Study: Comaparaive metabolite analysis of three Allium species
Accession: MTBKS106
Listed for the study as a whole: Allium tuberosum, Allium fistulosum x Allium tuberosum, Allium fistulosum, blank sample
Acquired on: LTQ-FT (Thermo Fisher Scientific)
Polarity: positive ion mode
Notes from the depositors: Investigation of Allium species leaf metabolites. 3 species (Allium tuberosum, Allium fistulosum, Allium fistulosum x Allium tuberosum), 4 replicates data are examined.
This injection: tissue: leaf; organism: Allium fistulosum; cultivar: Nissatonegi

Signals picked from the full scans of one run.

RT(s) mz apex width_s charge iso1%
1180 224.012 8.7e4 7 - -
1180 610.304 1.2e4 16 - -
1182 540.946 3.0e4 90 - -
1182 811.437 1.6e4 63 - -
1183 766.289 8.6e4 11 - -
1183 376.032 1.6e4 63 - -
1186 736.206 1.0e5 7 - -
1186 599.055 6.6e4 9 - -
1186 813.102 5.4e4 6 - -
1186 249.206 3.8e4 8 - -
1186 302.020 2.7e4 71 - -
1186 810.885 2.3e4 21 - -
1188 814.274 3.3e4 7 - -
1188 412.113 1.5e4 12 - -
1189 224.012 9.6e4 9 - -
1189 476.065 5.7e4 7 - -
1189 990.225 4.0e4 9 - -
1189 432.150 4.0e4 10 - -
1189 241.074 2.9e4 46 - -
1189 274.007 2.7e4 29 - -
1189 676.119 2.3e4 22 - -
1191 357.062 2.4e4 54 - -
1192 224.012 8.9e4 4 - -
1192 810.902 5.0e4 10 - -
1192 1137.294 3.3e4 12 1 61
1194 711.086 8.5e4 10 1 41
1194 306.999 7.6e4 161 - -
1194 291.174 5.1e4 6 - -
1194 830.121 5.0e4 9 - -
1194 266.233 4.5e4 22 - -
1194 1101.656 1.4e4 11 - -
1195 353.557 9.4e4 10 - -
1195 374.070 9.0e4 10 - -
1195 943.198 8.5e4 8 2 102
1195 241.074 4.8e4 25 - -
1195 637.623 4.2e4 6 2 57
1195 1221.273 3.0e4 6 - -
1195 1219.433 2.8e4 8 - -
1195 284.044 2.8e4 8 - -
1195 1115.994 2.7e4 8 - -
